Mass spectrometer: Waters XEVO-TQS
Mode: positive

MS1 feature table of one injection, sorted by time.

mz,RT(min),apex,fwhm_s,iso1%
188.760,3.18,2.0e6,18,-
59.844,3.21,2.5e7,16,-
59.395,3.21,2.4e7,12,-
58.499,3.21,1.2e7,14,-
60.420,3.21,9.4e6,12,-
179.602,3.21,8.3e6,14,-
56.129,3.21,7.9e6,14,-
55.937,3.21,7.8e6,14,-
55.809,3.21,7.6e6,14,-
60.996,3.21,5.3e6,35,-
60.484,3.21,3.9e6,12,-
60.804,3.21,3.5e6,10,-
61.188,3.21,3.5e6,53,-
285.389,3.21,3.4e6,47,-
222.379,3.21,3.3e6,8,-
158.213,3.21,3.2e6,94,-
189.272,3.21,3.0e6,104,-
130.099,3.21,2.7e6,31,-
280.395,3.21,2.6e6,22,-
189.464,3.21,2.6e6,14,-
178.129,3.21,2.6e6,10,-
150.464,3.21,2.4e6,14,-
157.701,3.21,2.1e6,14,-
59.011,3.25,4.1e7,16,-
59.267,3.25,3.6e7,16,-
59.139,3.25,3.5e7,14,-
58.819,3.25,3.5e7,16,-
58.883,3.25,3.5e7,14,-
59.331,3.25,3.4e7,14,-
59.203,3.25,3.3e7,16,-
60.036,3.25,3.0e7,14,-
60.100,3.25,2.7e7,14,-
59.908,3.25,2.6e7,14,-
59.972,3.25,2.5e7,16,-
60.228,3.25,2.3e7,14,-
60.164,3.25,2.3e7,16,-
59.779,3.25,2.3e7,14,-
59.651,3.25,2.0e7,16,-
60.356,3.25,1.9e7,12,-
59.587,3.25,1.8e7,14,-
58.563,3.25,1.8e7,16,-
147.390,3.25,1.3e7,16,-
145.533,3.25,8.5e6,14,-
147.454,3.25,7.8e6,14,-
56.065,3.25,7.7e6,16,-
58.434,3.25,6.7e6,12,-
56.257,3.25,5.9e6,16,-
222.251,3.25,4.3e6,10,-
221.995,3.25,4.2e6,10,-
221.803,3.25,3.8e6,8,-
222.315,3.25,3.6e6,12,-
221.739,3.25,3.3e6,10,-
82.836,3.25,3.2e6,8,-
128.626,3.25,3.2e6,31,-
74.254,3.25,3.0e6,10,-
197.213,3.25,3.0e6,14,-
234.418,3.25,2.6e6,12,-
270.469,3.25,2.5e6,37,-
188.824,3.28,3.6e6,53,-
162.504,3.28,3.1e6,14,-
189.144,3.28,2.7e6,47,-
165.001,3.28,2.2e6,14,-
187.735,3.28,2.1e6,24,-
226.349,3.31,5.4e6,8,-
139.962,3.38,9.2e6,12,-
140.154,3.38,9.2e6,16,-
139.898,3.38,9.1e6,12,-
140.026,3.38,8.7e6,12,-
140.090,3.38,8.4e6,14,-
140.218,3.38,7.5e6,12,-
139.642,3.38,6.9e6,18,-
240.117,3.45,4.6e6,10,-
200.222,3.45,3.1e6,12,-
240.181,3.48,2.6e6,10,-
238.068,3.48,2.5e6,18,-
240.437,3.48,2.1e6,8,-
59.395,3.52,2.4e7,14,-
59.587,3.52,1.6e7,16,-
145.469,3.52,1.4e7,14,-
55.616,3.52,6.7e6,18,-
58.434,3.52,6.5e6,16,-
58.370,3.52,5.1e6,10,-
61.060,3.52,3.8e6,84,-
60.484,3.52,3.8e6,10,-
60.740,3.52,3.1e6,10,-
158.085,3.52,3.0e6,43,-
144.188,3.52,3.0e6,14,-
240.629,3.52,2.8e6,8,-
279.882,3.52,2.7e6,37,-
111.463,3.52,2.4e6,14,-
59.011,3.55,3.8e7,14,-
59.139,3.55,3.7e7,14,-
59.908,3.55,2.6e7,14,-
59.844,3.55,2.6e7,16,-
60.164,3.55,2.5e7,16,-
59.651,3.55,1.9e7,16,-
179.538,3.55,1.3e7,14,-
56.129,3.55,1.2e7,12,-
55.809,3.55,9.1e6,14,-
181.587,3.55,7.6e6,14,-
56.321,3.55,6.6e6,16,-
221.931,3.55,4.6e6,10,-
199.326,3.55,4.5e6,16,-
221.995,3.55,4.3e6,10,-
222.123,3.55,4.1e6,10,-
142.651,3.55,3.9e6,35,-
239.989,3.55,3.0e6,10,-
222.251,3.55,2.9e6,10,-
285.453,3.55,2.8e6,24,-
158.341,3.55,2.8e6,12,-
128.947,3.55,2.7e6,10,-
61.253,3.55,2.7e6,12,-
184.533,3.55,2.7e6,14,-
73.934,3.55,2.5e6,18,-
143.548,3.55,2.4e6,16,-
138.489,3.55,2.3e6,14,-
128.883,3.55,2.3e6,45,-
284.877,3.55,2.2e6,53,-
179.602,3.59,8.8e6,16,-
180.371,3.59,8.4e6,14,-
60.420,3.59,7.7e6,14,-
147.454,3.59,6.9e6,14,-
56.257,3.59,6.7e6,14,-
144.316,3.59,6.4e6,14,-
162.440,3.59,5.9e6,12,-
222.187,3.59,5.9e6,10,-
180.243,3.59,5.8e6,16,-
55.552,3.59,5.2e6,16,-
222.059,3.59,4.6e6,10,-
198.557,3.59,4.3e6,47,-
60.932,3.59,4.0e6,39,-
221.803,3.59,3.7e6,10,-
222.443,3.59,3.5e6,10,-
178.065,3.59,3.5e6,88,-
337.575,3.59,3.4e6,47,-
144.124,3.59,3.0e6,8,-
83.156,3.59,2.9e6,8,-
204.961,3.59,2.7e6,18,-
158.277,3.59,2.6e6,57,-
199.582,3.59,2.4e6,20,-
280.523,3.59,2.4e6,22,-
187.863,3.59,2.2e6,24,-
189.528,3.59,2.2e6,43,-
196.957,3.59,2.0e6,29,-
125.040,3.59,1.9e6,12,-
59.075,3.62,4.2e7,14,-
58.883,3.62,3.9e7,14,-
58.819,3.62,3.7e7,14,-
58.947,3.62,3.5e7,14,-
59.203,3.62,3.4e7,14,-
59.267,3.62,3.3e7,14,-
58.755,3.62,3.2e7,16,-
59.331,3.62,3.2e7,14,-
58.691,3.62,3.0e7,16,-
60.036,3.62,2.6e7,14,-
60.100,3.62,2.6e7,14,-
58.627,3.62,2.5e7,18,-
59.715,3.62,2.4e7,14,-
60.228,3.62,2.2e7,16,-
60.292,3.62,2.2e7,14,-
60.356,3.62,1.7e7,14,-
59.459,3.62,1.4e7,14,-
56.065,3.62,9.4e6,14,-
55.873,3.62,9.1e6,16,-
162.376,3.62,8.9e6,18,-
56.193,3.62,8.4e6,14,-
56.001,3.62,7.7e6,14,-
55.937,3.62,7.2e6,16,-
55.681,3.62,6.8e6,14,-
145.533,3.62,6.2e6,18,-
178.386,3.62,5.7e6,16,-
222.379,3.62,5.7e6,10,-
56.385,3.62,5.3e6,10,-
221.739,3.62,4.9e6,8,-
222.315,3.62,4.6e6,10,-
58.306,3.62,4.3e6,12,-
143.484,3.62,3.8e6,37,-
222.507,3.62,3.3e6,10,-
82.836,3.62,2.9e6,10,-
280.267,3.62,2.9e6,73,-
61.317,3.62,2.8e6,14,-
150.400,3.62,2.7e6,14,-
163.464,3.62,2.6e6,43,-
189.464,3.62,2.6e6,14,-
189.208,3.62,2.5e6,73,-
188.247,3.62,2.3e6,53,-
55.745,3.65,8.7e6,16,-
270.405,3.65,3.5e6,22,-
129.011,3.65,3.5e6,86,-
336.679,3.65,2.6e6,20,-
128.690,3.65,2.4e6,18,-
196.828,3.69,2.1e6,24,-
139.962,3.72,1.0e7,14,-
139.834,3.72,9.3e6,14,-
139.770,3.72,8.7e6,10,-
140.346,3.72,5.1e6,18,-
285.197,3.72,3.2e6,53,-
189.400,3.72,2.7e6,24,-
140.026,3.76,1.0e7,12,-
140.090,3.76,9.5e6,14,-
139.898,3.76,9.3e6,12,-
140.218,3.76,9.0e6,14,-
140.154,3.76,8.1e6,12,-
139.706,3.76,7.8e6,16,-
140.282,3.76,5.7e6,16,-
188.311,3.76,4.3e6,41,-
188.055,3.76,3.6e6,16,-
188.952,3.76,3.2e6,49,-
235.378,3.76,2.2e6,31,-
200.158,3.79,3.1e6,29,-
140.410,3.82,3.5e6,59,-
82.964,3.86,2.8e6,12,-
284.941,3.86,2.7e6,27,-
59.715,3.89,2.5e7,16,-
60.164,3.89,2.4e7,16,-
59.395,3.89,2.2e7,14,-
147.454,3.89,9.2e6,18,-
55.745,3.89,8.3e6,16,-
145.533,3.89,7.4e6,14,-
61.124,3.89,3.5e6,37,-
58.306,3.89,3.2e6,10,-
82.900,3.89,3.2e6,8,-
61.253,3.89,2.6e6,16,-
58.883,3.93,3.5e7,14,-
59.139,3.93,3.4e7,16,-
60.100,3.93,2.7e7,14,-
59.844,3.93,2.7e7,14,-
58.627,3.93,2.6e7,14,-
59.972,3.93,2.6e7,14,-
145.405,3.93,2.4e7,16,-
60.228,3.93,2.4e7,14,-
59.587,3.93,1.8e7,14,-
60.356,3.93,1.6e7,14,-
59.523,3.93,1.6e7,14,-
145.469,3.93,1.2e7,16,-
56.065,3.93,9.9e6,14,-
60.420,3.93,8.4e6,16,-
180.307,3.93,6.0e6,12,-
60.804,3.93,5.2e6,37,-
199.454,3.93,4.2e6,43,-
157.957,3.93,4.0e6,29,-
189.336,3.93,3.7e6,31,-
188.119,3.93,2.9e6,122,-
188.375,3.93,2.7e6,10,-
197.021,3.93,2.3e6,51,-
200.030,3.93,2.3e6,31,-
59.011,3.96,4.2e7,14,-
59.075,3.96,3.7e7,14,-
59.267,3.96,3.5e7,14,-
58.691,3.96,3.2e7,14,-
59.331,3.96,3.0e7,14,-
59.908,3.96,2.7e7,14,-
58.563,3.96,2.0e7,14,-
59.459,3.96,1.3e7,14,-
179.602,3.96,1.0e7,14,-
181.587,3.96,7.1e6,16,-
56.193,3.96,6.6e6,14,-
56.257,3.96,6.5e6,16,-
55.616,3.96,6.2e6,14,-
199.390,3.96,5.2e6,12,-
58.370,3.96,4.8e6,33,-
221.739,3.96,4.0e6,10,-
60.740,3.96,4.0e6,18,-
164.489,3.96,3.7e6,12,-
198.686,3.96,3.5e6,69,-
222.443,3.96,3.5e6,10,-
164.425,3.96,3.1e6,14,-
236.403,3.96,2.7e6,14,-
83.220,3.96,2.6e6,8,-
157.701,3.96,2.6e6,49,-
83.028,3.96,2.4e6,10,-
142.587,3.96,1.9e6,22,-
58.947,3.99,3.4e7,14,-
58.755,3.99,3.4e7,14,-
58.819,3.99,3.3e7,14,-
60.036,3.99,2.4e7,14,-
59.779,3.99,2.3e7,14,-
59.651,3.99,2.3e7,18,-
60.292,3.99,2.1e7,14,-
58.499,3.99,1.3e7,14,-
147.390,3.99,1.2e7,16,-
58.434,3.99,9.1e6,14,-
55.809,3.99,8.1e6,16,-
56.129,3.99,7.9e6,16,-
56.001,3.99,7.8e6,14,-
222.251,3.99,4.6e6,10,-
336.743,3.99,4.6e6,39,-
221.931,3.99,4.4e6,10,-
60.612,3.99,4.1e6,14,-
268.420,3.99,3.9e6,16,-
221.995,3.99,3.9e6,10,-
162.504,3.99,3.8e6,12,-
178.129,3.99,3.5e6,16,-
83.092,3.99,3.4e6,14,-
144.188,3.99,3.2e6,12,-
279.882,3.99,3.2e6,47,-
157.893,3.99,3.2e6,35,-
129.267,3.99,3.1e6,55,-
285.325,3.99,2.9e6,41,-
188.183,3.99,2.8e6,22,-
222.507,3.99,2.7e6,10,-
189.464,3.99,2.5e6,24,-
198.557,3.99,2.5e6,35,-
144.060,4.03,3.1e6,43,-
189.528,4.03,3.0e6,14,-
157.829,4.03,2.9e6,41,-
73.934,4.03,2.7e6,14,-
196.893,4.06,2.4e6,33,-
304.087,4.06,2.1e6,16,-
139.962,4.10,9.1e6,12,-
140.218,4.10,8.8e6,12,-
139.834,4.10,8.6e6,14,-
139.642,4.10,8.2e6,12,-
139.577,4.10,7.5e6,14,-
280.459,4.10,3.3e6,59,-
140.026,4.13,1.0e7,12,-
140.090,4.13,8.1e6,14,-
139.770,4.13,7.3e6,12,-
139.898,4.16,8.3e6,14,-
269.445,4.20,2.8e6,37,-
188.055,4.23,2.8e6,14,-
129.395,4.23,2.5e6,12,-
129.331,4.23,2.4e6,47,-
285.453,4.23,2.4e6,27,-
59.075,4.27,3.8e7,14,-
59.139,4.27,3.6e7,16,-
180.947,4.27,3.6e7,214,-
58.947,4.27,3.4e7,16,-
181.203,4.27,3.3e7,67,-
180.755,4.27,3.3e7,214,-
59.267,4.27,3.1e7,16,-
181.331,4.27,3.1e7,39,-
180.627,4.27,2.8e7,226,-
60.036,4.27,2.6e7,14,-
59.395,4.27,2.6e7,14,-
60.100,4.27,2.5e7,16,-
60.292,4.27,2.3e7,14,-
60.228,4.27,2.2e7,14,-
59.779,4.27,2.2e7,16,-
180.563,4.27,2.2e7,194,-
181.459,4.27,2.0e7,16,-
59.651,4.27,2.0e7,14,-
58.563,4.27,2.0e7,14,-
59.587,4.27,1.8e7,14,-
60.356,4.27,1.7e7,16,-
179.538,4.27,1.6e7,16,-
181.523,4.27,1.3e7,16,-
59.459,4.27,1.2e7,14,-
60.420,4.27,8.9e6,12,-
56.129,4.27,7.3e6,14,-
180.179,4.27,6.3e6,14,-
178.321,4.27,4.9e6,12,-
60.868,4.27,4.7e6,20,-
222.315,4.27,4.6e6,16,-
61.124,4.27,4.5e6,10,-
60.932,4.27,3.9e6,16,-
337.447,4.27,3.8e6,169,-
150.400,4.27,3.5e6,20,-
83.156,4.27,3.2e6,10,-
61.188,4.27,3.0e6,8,-
60.612,4.27,2.8e6,8,-
184.533,4.27,2.7e6,18,-
200.222,4.27,2.7e6,20,-
280.267,4.27,2.6e6,33,-
130.292,4.27,2.5e6,41,-
128.755,4.27,2.4e6,14,-
268.484,4.27,1.8e6,14,-
58.819,4.30,3.7e7,14,-
181.011,4.30,3.6e7,216,-
58.755,4.30,3.4e7,16,-
59.331,4.30,3.2e7,14,-
58.691,4.30,3.1e7,14,-
59.908,4.30,2.6e7,14,-
60.164,4.30,2.4e7,16,-
59.715,4.30,2.2e7,14,-
59.523,4.30,1.5e7,14,-
55.681,4.30,7.3e6,14,-
56.193,4.30,6.8e6,14,-
221.867,4.30,6.3e6,12,-
179.986,4.30,5.3e6,14,-
222.251,4.30,5.1e6,10,-
55.552,4.30,4.4e6,16,-
129.011,4.30,3.3e6,27,-
222.379,4.30,3.2e6,10,-
58.242,4.30,3.1e6,10,-
337.511,4.30,2.9e6,61,-
285.133,4.30,2.9e6,69,-
199.390,4.30,2.6e6,24,-
125.040,4.30,2.1e6,14,-
173.775,4.30,2.0e6,14,-
59.011,4.33,4.0e7,16,-
58.883,4.33,3.8e7,14,-
59.203,4.33,3.4e7,14,-
58.627,4.33,2.8e7,14,-
179.474,4.33,2.6e7,14,-
59.844,4.33,2.5e7,14,-
179.602,4.33,9.9e6,14,-
56.001,4.33,9.0e6,14,-
55.873,4.33,8.5e6,16,-
58.434,4.33,7.7e6,18,-
